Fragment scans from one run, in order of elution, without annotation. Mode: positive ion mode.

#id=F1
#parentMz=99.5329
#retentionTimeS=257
m/z,Abund
78.001,15
79.019,47
87.005,16
88.025,100
91.023,17
97.030,48

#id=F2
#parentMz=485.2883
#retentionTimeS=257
m/z,Abund
89.060,10
103.080,8
133.096,6
147.100,7
161.115,4
177.112,7
180.103,4
207.101,4
224.136,4
232.936,4
238.064,4
247.877,9
253.161,6
262.919,7
284.896,5
292.900,4
302.936,4
311.916,5
314.857,8
375.832,5
385.843,4
392.840,5
410.850,4
428.855,11
437.257,5
446.862,4
447.351,4
460.540,6
464.878,6
482.272,6
482.304,5
482.773,9
482.831,4
482.877,4
483.282,6
485.283,100

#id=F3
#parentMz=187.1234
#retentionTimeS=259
m/z,Abund
140.106,18
145.127,8
151.981,21
152.949,20
153.946,21
158.009,7
161.964,20
168.149,15
170.961,43
179.963,33
187.122,100

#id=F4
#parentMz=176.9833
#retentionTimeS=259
m/z,Abund
156.973,12
158.974,10
159.967,28
174.989,3
176.981,100

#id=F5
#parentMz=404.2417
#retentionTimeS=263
m/z,Abund
85.068,5
87.080,5
89.060,7
103.076,15
147.094,5
163.076,5
196.908,6
202.106,7
214.905,5
221.117,7
233.069,9
233.117,6
237.861,7
251.078,5
275.120,5
303.197,5
304.340,6
314.854,7
316.846,7
319.860,8
356.859,6
386.894,6
400.353,5
401.731,6
402.191,5
404.240,100

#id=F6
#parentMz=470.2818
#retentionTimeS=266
m/z,Abund
103.077,6
133.088,4
147.100,7
161.119,5
175.146,2
177.110,3
187.109,2
205.143,2
209.078,2
209.130,2
213.108,2
224.125,2
229.145,2
233.071,2
246.147,2
253.162,4
307.185,2
312.678,2
440.181,4
467.269,7
467.776,7
468.276,3
468.724,2
470.277,100

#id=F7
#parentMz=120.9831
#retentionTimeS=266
m/z,Abund
84.961,100
85.965,7
88.023,10
102.971,79
104.008,6
120.983,48

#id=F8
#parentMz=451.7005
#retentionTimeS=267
m/z,Abund
102.088,17
110.980,17
147.101,41
158.995,16
170.995,18
200.000,18
205.002,23
213.012,16
222.137,25
258.976,18
261.151,17
299.202,20
311.032,23
311.238,16
315.815,18
342.357,16
347.180,16
349.014,29
358.955,17
368.874,21
374.860,18
409.050,21
412.857,27
424.231,22
429.363,20
431.184,32
431.850,18
440.190,100
440.689,19
441.188,58
448.767,40
448.924,19
448.988,24
449.187,23
449.271,46
449.782,17

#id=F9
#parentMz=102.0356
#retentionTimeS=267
m/z,Abund
84.960,100
99.536,26

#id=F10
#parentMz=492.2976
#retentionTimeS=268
m/z,Abund
89.064,13
103.076,100
117.092,19
146.090,14
147.101,55
177.119,26
191.126,26
195.113,31
202.121,13
224.133,17
232.931,13
233.065,15
261.174,15
276.168,14
291.181,17
297.189,15
307.129,15
389.231,18
398.871,17
410.815,14
435.840,13
463.212,15
489.282,58
489.782,60
490.303,21

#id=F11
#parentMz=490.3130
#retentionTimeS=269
m/z,Abund
89.062,11
103.077,100
117.095,18
118.076,12
133.087,34
147.099,34
161.120,18
165.107,20
177.113,25
182.082,15
205.146,22
233.067,11
241.951,29
295.043,12
303.109,12
333.814,11
335.136,11
351.873,11
359.208,11
373.222,11
393.944,15
407.218,14
411.880,11
412.156,16
424.862,12
436.152,16
446.859,17
461.243,11
477.262,13

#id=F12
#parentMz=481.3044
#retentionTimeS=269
m/z,Abund
87.111,25
103.037,28
103.076,75
116.078,25
117.091,48
127.080,27
133.086,100
147.100,69
165.105,31
177.111,34
178.119,34
180.110,27
181.094,41
187.117,29
205.917,23
214.138,24
235.162,27
253.154,23
255.094,23
258.026,23
271.915,28
342.821,28
368.314,25
405.118,34
406.212,24
410.835,37
428.852,81
429.857,24
445.710,39
446.860,43
452.505,37
464.875,98
465.871,44
473.320,37
478.274,24
479.235,29

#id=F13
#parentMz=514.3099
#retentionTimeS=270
m/z,Abund
87.047,3
103.076,16
109.073,3
117.092,4
131.104,3
133.087,4
139.077,3
147.102,10
158.095,3
177.112,6
180.108,4
182.103,3
191.126,4
195.056,2
197.129,3
202.131,3
257.878,3
310.918,3
327.034,2
339.198,3
342.387,4
347.131,2
383.849,3
411.773,3
419.224,4
431.370,3
473.315,2
477.258,2
511.288,10
511.709,3
511.801,4
512.295,6
512.345,2
514.303,100

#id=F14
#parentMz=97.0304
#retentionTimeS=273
m/z,Abund
78.999,100

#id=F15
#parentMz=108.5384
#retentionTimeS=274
m/z,Abund
87.004,93
88.022,100
97.026,93

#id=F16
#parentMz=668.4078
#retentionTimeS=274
m/z,Abund
87.047,19
103.075,40
117.092,24
133.089,15
147.104,100
149.109,8
177.110,18
184.068,8
191.127,8
222.151,9
231.138,9
235.152,12
277.087,8
297.197,10
333.852,8
339.401,8
341.210,8
505.306,9
507.272,8
541.292,8
560.288,9
566.966,14
602.334,10
622.765,8
634.765,11
642.398,8
652.709,10
665.385,17
665.917,36
666.061,12
666.417,40

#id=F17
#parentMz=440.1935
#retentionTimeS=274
m/z,Abund
103.077,30
133.088,25
161.116,12
177.111,41
185.134,18
186.992,12
191.131,12
203.059,13
203.095,15
234.924,13
276.172,14
299.097,12
311.036,14
329.881,13
332.793,15
336.322,13
347.347,15
350.900,14
359.873,12
362.853,18
364.837,14
382.346,17
395.163,15
400.838,17
407.361,12
430.340,14
431.185,34
431.690,41
433.710,17
440.189,100

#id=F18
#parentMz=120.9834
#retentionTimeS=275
m/z,Abund
84.960,100
88.024,16
97.027,3
99.858,6
102.971,80
120.980,29

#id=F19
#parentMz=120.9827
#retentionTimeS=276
m/z,Abund
84.961,100
97.011,8
102.971,35
103.004,3
120.981,39

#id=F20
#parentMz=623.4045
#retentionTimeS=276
m/z,Abund
89.060,2
103.078,2
117.091,3
133.086,4
147.105,2
166.093,2
173.101,2
188.105,5
209.133,2
221.137,2
265.166,2
288.682,2
311.200,2
311.955,2
331.884,2
370.862,2
397.271,2
420.336,2
420.832,2
424.490,2
438.346,2
440.318,3
457.830,2
483.896,2
491.791,2
498.847,2
505.959,2
516.472,3
516.788,4
533.425,2
536.683,2
545.366,2
578.264,2
593.395,2
621.884,5
623.398,100

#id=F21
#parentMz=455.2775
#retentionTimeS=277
m/z,Abund
85.026,2
85.082,2
101.061,2
103.076,15
104.082,2
117.094,5
133.087,5
136.080,2
147.102,3
165.099,4
177.116,3
187.107,3
195.941,2
196.096,2
209.128,2
211.957,2
260.157,2
282.907,2
289.160,2
306.157,2
357.857,2
393.117,2
403.224,3
417.239,3
431.837,2
451.220,2
452.273,2
452.770,8
453.264,4
453.769,2
455.272,100

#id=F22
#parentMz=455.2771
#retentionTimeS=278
m/z,Abund
89.063,4
103.076,12
117.092,8
147.102,7
161.117,10
165.013,2
173.101,2
177.112,2
180.101,5
191.056,2
203.092,2
219.138,2
233.079,3
245.076,2
247.113,2
255.135,2
262.927,2
275.169,4
291.112,3
302.180,2
304.183,2
357.226,2
441.195,3
452.268,7
452.763,11
453.272,4
453.757,2
455.274,100

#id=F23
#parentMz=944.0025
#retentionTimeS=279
m/z,Abund
181.050,3
233.010,5
233.080,6
236.070,6
422.998,4
486.788,8
558.266,4
568.886,6
578.229,3
578.762,6
591.183,4
622.370,7
647.360,8
655.442,7
660.644,7
676.690,5
679.338,6
682.183,5
699.272,4
713.753,5
739.813,6
740.184,4
763.682,7
768.589,7
771.615,6
810.710,4
821.667,8
836.138,8
858.097,6
866.522,3
871.653,9
909.617,5
922.904,6
924.755,7
941.679,6
943.991,100

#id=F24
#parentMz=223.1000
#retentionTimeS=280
m/z,Abund
121.042,3
149.024,74
150.026,5
150.833,2
151.027,2
154.959,2
164.047,3
177.055,100
178.058,11

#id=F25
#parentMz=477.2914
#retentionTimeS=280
m/z,Abund
101.098,18
103.076,100
104.080,17
117.091,21
133.087,26
147.103,16
169.117,20
177.110,35
182.066,23
188.129,16
191.106,16
191.124,16
195.109,17
207.046,16
223.889,25
223.930,20
224.129,21
231.142,35
246.116,16
253.155,25
257.132,21
276.152,26
278.857,17
285.174,16
292.175,19
307.143,20
312.169,18
354.273,16
384.946,24
402.940,22
410.840,17
428.856,17
474.266,40
474.776,57
474.804,48
475.285,55

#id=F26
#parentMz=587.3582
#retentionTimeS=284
m/z,Abund
103.077,13
103.097,5
131.081,4
133.086,3
147.110,3
153.068,3
162.118,4
178.117,3
191.127,3
192.007,3
199.098,3
247.100,3
264.122,3
270.139,3
277.194,3
289.995,3
315.169,3
320.183,3
322.891,3
329.193,3
361.240,4
361.904,3
442.238,3
480.350,3
491.802,3
500.120,3
512.790,3
514.911,3
558.274,3
566.790,6
583.673,4
584.342,5
584.853,10
585.354,7
585.688,5
587.352,100

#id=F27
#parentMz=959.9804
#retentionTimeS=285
m/z,Abund
159.078,45
278.099,19
331.292,41
389.175,45
461.179,75
496.296,52
498.661,59
516.180,47
538.796,69
600.267,62
606.718,53
633.944,76
645.758,57
686.177,60
694.181,58
721.332,54
723.679,40
743.335,69
748.654,9
762.171,47
776.151,43
795.005,30
814.620,41
814.667,35
827.392,50
845.222,22
849.264,47
865.122,50
879.280,46
906.612,21
921.675,50
924.712,41
953.354,50
956.396,100
957.990,52
958.300,16

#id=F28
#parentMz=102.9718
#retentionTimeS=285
m/z,Abund
84.962,100
85.037,4
102.970,40

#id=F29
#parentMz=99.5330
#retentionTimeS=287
m/z,Abund
88.023,100
97.033,19
97.980,3

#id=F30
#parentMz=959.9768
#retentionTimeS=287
m/z,Abund
251.083,15
294.114,12
329.096,8
330.855,13
354.181,16
400.232,9
418.167,10
469.290,12
520.728,9
535.200,10
594.331,16
693.670,9
728.381,11
730.983,23
752.257,18
775.219,14
794.432,9
814.127,14
815.618,12
820.617,11
853.673,14
855.242,12
856.311,8
861.543,10
864.513,14
864.712,8
877.091,18
913.387,7
914.619,18
923.032,19
928.739,7
942.588,11
957.263,19
957.412,14
957.982,11
959.970,100

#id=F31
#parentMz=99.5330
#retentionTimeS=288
m/z,Abund
79.020,24
88.023,100
88.045,4
91.027,14
92.032,12
97.031,44
97.858,2

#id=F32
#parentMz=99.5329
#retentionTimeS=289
m/z,Abund
79.020,84
88.023,46
94.908,6
95.879,6
97.028,100

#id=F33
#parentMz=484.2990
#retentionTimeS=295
m/z,Abund
89.060,55
103.076,90
104.078,44
117.090,89
133.072,24
147.100,97
151.086,29
177.111,23
193.116,22
202.121,45
213.141,24
221.075,24
221.123,22
226.080,25
263.917,22
265.881,27
277.108,24
283.203,25
283.891,52
314.861,28
332.830,31
374.816,34
385.234,23
389.205,28
389.860,31
397.353,27
398.854,26
410.237,23
412.150,26
418.245,23
419.831,30
428.855,55
431.263,25
461.270,32
471.780,25
481.785,100

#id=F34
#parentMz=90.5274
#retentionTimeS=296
m/z,Abund
79.017,27
79.521,4
88.024,100
88.862,8

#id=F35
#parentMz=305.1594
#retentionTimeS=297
m/z,Abund
81.070,8
110.036,3
117.086,2
153.055,4
211.066,4
219.111,8
231.030,6
245.110,1
255.937,6
258.905,1
274.200,1
281.919,7
287.192,4
289.926,5
294.942,5
297.894,12
303.180,6
305.158,100

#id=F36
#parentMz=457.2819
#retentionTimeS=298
m/z,Abund
116.007,64
117.091,57
121.090,61
131.107,47
157.927,60
163.071,82
203.953,60
209.072,65
213.163,49
217.109,92
219.152,50
230.265,62
252.861,67
266.083,63
281.932,83
294.327,62
305.043,54
312.017,100
324.851,65
327.201,51
338.854,82
343.219,63
353.821,49
362.861,44
363.836,53
369.872,47
385.842,63
387.830,63
399.275,47
410.915,59
426.858,49
429.838,88
436.068,63
450.257,50
455.229,67
455.775,50

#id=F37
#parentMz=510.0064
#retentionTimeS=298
m/z,Abund
103.072,14
117.091,23
142.089,20
213.110,16
247.936,11
248.102,9
265.103,9
269.043,10
289.099,9
312.972,15
335.184,12
341.928,15
353.821,14
355.896,17
364.204,13
392.821,11
412.965,11
415.222,14
436.775,15
445.108,9
447.263,18
451.489,9
453.793,10
454.924,10
455.817,10
456.830,13
470.849,12
491.235,10
494.820,12
497.768,11
498.509,20
506.818,23
507.287,20
507.318,26
507.498,100
508.004,28

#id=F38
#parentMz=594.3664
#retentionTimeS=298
m/z,Abund
103.076,16
133.087,19
147.100,13
161.117,14
163.073,10
225.191,12
273.729,15
309.913,10
313.350,13
324.062,10
342.389,11
350.868,10
378.846,11
400.115,10
402.344,10
405.145,13
429.766,10
431.340,10
458.819,16
459.664,13
466.799,10
473.794,12
478.839,13
495.811,20
496.858,14
513.285,11
531.008,10
542.775,10
561.281,11
569.019,11
570.672,14
579.253,10
591.354,13
592.373,24
592.666,32
594.357,100

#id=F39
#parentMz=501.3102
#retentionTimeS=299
m/z,Abund
117.090,17
133.087,8
157.087,8
216.186,6
229.049,9
254.878,8
266.847,6
267.177,7
279.056,7
292.338,7
308.794,7
311.217,8
320.880,12
321.123,6
329.891,7
339.982,9
341.034,7
351.337,7
371.809,7
374.802,9
376.863,10
390.870,7
396.338,8
419.069,9
430.852,7
431.315,7
437.260,8
443.298,17
457.263,7
467.822,9
473.774,10
478.777,13
483.814,8
498.318,10
499.499,9
501.308,100

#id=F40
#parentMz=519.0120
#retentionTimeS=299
m/z,Abund
89.060,23
95.010,16
103.074,22
133.083,14
238.954,17
244.086,17
245.937,14
262.114,21
294.174,22
311.915,15
317.067,15
345.368,19
352.399,18
353.084,18
390.818,16
395.483,24
397.017,18
400.359,16
401.848,16
421.878,18
452.834,17
484.430,29
485.355,23
486.805,18
490.001,20
493.777,16
497.018,16
497.794,14
498.490,95
498.989,25
507.497,100
507.987,22
516.313,14
516.503,18
517.293,17
517.334,22

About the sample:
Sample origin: Homo sapiens
Instrument: maXis
This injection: clinical group: healthy; method: C18 reverse phase, ESI positive, maXis; extract: ethanol-water 1:1; material: facial skin swab
Title: Shiseido skin samples
Keywords: skin, beauty products
Accession: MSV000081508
